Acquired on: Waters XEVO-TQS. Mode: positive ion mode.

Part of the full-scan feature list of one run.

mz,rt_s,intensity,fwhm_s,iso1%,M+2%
761.906,423,1.3e8,6,-,-
717.925,423,1.3e8,6,-,-
717.861,423,1.3e8,6,-,-
849.802,423,1.3e8,8,-,-
805.054,423,1.3e8,10,-,-
804.990,423,1.3e8,10,-,-
804.926,423,1.3e8,10,-,-
804.862,423,1.3e8,10,-,-
804.798,423,1.3e8,10,-,-
804.734,423,1.3e8,10,-,-
804.670,423,1.3e8,10,-,-
804.606,423,1.3e8,12,-,-
804.542,423,1.3e8,12,-,-
804.478,423,1.3e8,14,-,-
804.414,423,1.3e8,14,-,-
804.350,423,1.3e8,14,-,-
804.286,423,1.3e8,14,-,-
804.222,423,1.3e8,18,-,-
804.158,423,1.3e8,14,-,-
804.094,423,1.3e8,12,-,-
804.030,423,1.3e8,12,-,-
803.966,423,1.3e8,10,-,-
803.902,423,1.3e8,10,-,-
803.838,423,1.3e8,8,-,-
805.118,423,1.3e8,10,-,-
805.182,423,1.3e8,10,-,-
805.822,423,1.3e8,8,-,-
805.758,423,1.3e8,8,-,-
805.694,423,1.3e8,8,-,-
805.630,423,1.3e8,8,-,-
805.566,423,1.3e8,8,-,-
805.502,423,1.3e8,8,-,-
805.438,423,1.3e8,8,-,-
805.374,423,1.3e8,10,-,-
805.310,423,1.3e8,10,-,-
805.246,423,1.3e8,10,-,-
629.514,423,1.3e8,6,-,-
629.450,423,1.3e8,6,-,-
584.763,423,1.3e8,6,-,-
629.578,423,1.3e8,6,-,-
847.818,423,1.3e8,8,-,-
540.524,423,1.3e8,6,-,-
539.948,423,1.3e8,6,-,-
849.866,423,1.3e8,8,-,-
849.930,423,1.3e8,8,-,-
806.078,423,1.3e8,6,-,-
806.206,423,1.3e8,6,-,-
584.891,423,1.3e8,6,-,-
849.995,423,1.3e8,8,-,-
584.827,423,1.3e8,6,-,-
584.955,423,1.3e8,6,-,-
803.773,423,1.3e8,6,-,-
850.315,423,1.3e8,8,-,-
850.122,423,1.3e8,10,-,-
850.187,423,1.2e8,8,-,-
850.059,423,1.2e8,8,-,-
806.334,423,1.2e8,6,-,-
583.739,423,1.2e8,6,-,-
585.147,423,1.1e8,6,-,-
585.211,423,1.1e8,6,-,-
359.462,425,1.3e8,169,-,-
360.422,427,1.3e8,169,-,-
145.400,429,1.3e8,137,-,-
144.440,429,1.3e8,200,-,-
361.383,431,1.3e8,169,-,-
147.386,431,1.0e8,33,-,-
722.342,435,1.3e8,6,-,-
722.470,435,1.3e8,6,-,-
722.406,435,1.3e8,6,-,-
570.038,437,1.3e8,10,-,-
569.910,437,1.3e8,8,-,-
546.094,437,1.3e8,10,-,-
546.030,437,1.3e8,10,-,-
545.966,437,1.3e8,8,-,-
545.902,437,1.3e8,6,-,-
546.158,437,1.3e8,10,-,-
546.606,437,1.3e8,8,-,-
546.542,437,1.3e8,10,-,-
546.478,437,1.3e8,10,-,-
546.414,437,1.3e8,10,-,-
546.350,437,1.3e8,10,-,-
546.286,437,1.3e8,10,-,-
546.222,437,1.3e8,10,-,-
590.653,437,1.3e8,8,-,-
590.589,437,1.3e8,8,-,-
590.525,437,1.3e8,8,-,-
590.461,437,1.3e8,8,-,-
590.397,437,1.3e8,8,-,-
590.333,437,1.3e8,8,-,-
590.269,437,1.3e8,8,-,-
590.205,437,1.3e8,8,-,-
590.141,437,1.3e8,8,-,-
590.077,437,1.3e8,8,-,-
590.013,437,1.3e8,8,-,-
589.949,437,1.3e8,8,-,-
361.447,437,1.3e8,165,-,-
502.559,437,1.3e8,8,-,-
502.495,437,1.3e8,10,-,-
502.431,437,1.3e8,10,-,-
502.367,437,1.3e8,10,-,-
502.239,437,1.3e8,10,-,-
502.175,437,1.3e8,10,-,-
502.111,437,1.3e8,10,-,-
502.303,437,1.3e8,10,-,-
678.489,437,1.3e8,8,-,-
678.361,437,1.3e8,8,-,-
678.297,437,1.3e8,8,-,-
678.169,437,1.3e8,8,-,-
678.105,437,1.3e8,8,-,-
251.571,437,1.3e8,14,-,-
251.635,437,1.3e8,14,-,-
252.212,437,1.3e8,14,-,-
252.276,437,1.3e8,12,-,-
634.635,437,1.3e8,8,-,-
634.699,437,1.3e8,8,-,-
634.763,437,1.3e8,8,-,-
634.827,437,1.3e8,8,-,-
634.379,437,1.3e8,8,-,-
634.443,437,1.3e8,8,-,-
634.507,437,1.3e8,8,-,-
634.571,437,1.3e8,8,-,-
634.891,437,1.3e8,8,-,-
634.251,437,1.3e8,8,-,-
359.526,437,1.3e8,165,-,-
633.931,437,1.3e8,8,-,-
634.187,437,1.3e8,8,-,-
634.123,437,1.3e8,8,-,-
634.059,437,1.3e8,8,-,-
633.995,437,1.3e8,8,-,-
634.315,437,1.3e8,8,-,-
501.983,437,1.3e8,10,-,-
678.233,437,1.3e8,8,-,-
569.846,437,1.3e8,6,-,-
502.047,437,1.3e8,10,-,-
678.425,437,1.3e8,8,-,-
253.940,437,1.3e8,8,-,-
254.132,437,1.3e8,8,-,-
502.623,437,1.3e8,8,-,-
251.507,437,1.3e8,12,-,-
678.041,437,1.3e8,8,-,-
570.102,437,1.3e8,10,-,-
634.955,437,1.3e8,8,-,-
678.553,437,1.3e8,8,-,-
253.876,437,1.3e8,8,-,-
253.812,437,1.3e8,10,-,-
254.068,437,1.3e8,8,-,-
254.004,437,1.3e8,10,-,-
570.166,437,1.3e8,10,-,-
253.748,437,1.3e8,8,-,-
678.617,437,1.2e8,8,-,-
678.681,437,1.2e8,8,-,-
252.340,437,1.2e8,10,-,-
253.620,437,1.2e8,8,-,-
253.684,437,1.2e8,8,-,-
570.230,437,1.1e8,12,-,-
254.197,437,1.1e8,8,-,-
458.318,437,1.1e8,8,-,-
254.261,437,1.1e8,8,-,-
253.556,437,1.1e8,8,-,-
458.446,437,1.0e8,8,-,-
458.190,437,1.0e8,8,-,-
251.443,437,1.0e8,8,-,-
458.062,437,1.0e8,8,-,-
458.254,437,1.0e8,8,-,-
458.382,437,1.0e8,8,-,-
145.272,439,1.3e8,204,-,-
147.194,441,1.3e8,198,-,-
145.336,441,1.3e8,200,-,-
147.258,441,1.3e8,167,-,-
146.873,441,1.3e8,200,-,-
146.937,441,1.3e8,200,-,-
147.001,441,1.3e8,200,-,-
147.065,441,1.3e8,200,-,-
146.553,441,1.3e8,159,-,-
146.617,441,1.3e8,198,-,-
146.681,441,1.3e8,198,-,-
146.745,441,1.3e8,200,-,-
146.809,441,1.3e8,200,-,-
144.504,441,1.3e8,204,-,-
147.130,441,1.3e8,198,-,-
146.489,446,1.3e8,143,-,-
595.839,448,1.3e8,6,-,-
595.775,448,1.3e8,6,-,-
595.711,448,1.3e8,10,-,-
595.647,448,1.3e8,6,-,-
595.583,448,1.3e8,6,-,-
595.519,448,1.3e8,10,-,-
595.455,448,1.3e8,6,-,-
595.391,448,1.3e8,10,-,-
595.327,448,1.3e8,10,-,-
595.263,448,1.3e8,6,-,-
147.322,448,1.3e8,137,-,-
584.251,452,1.1e8,16,-,-
584.187,452,1.1e8,16,-,-
584.123,452,1.1e8,16,-,-
584.571,452,1.0e8,16,-,-
628.297,452,9.9e7,18,-,-
628.553,452,9.7e7,16,-,-
584.059,452,9.6e7,16,-,-
688.156,454,1.3e8,8,-,-
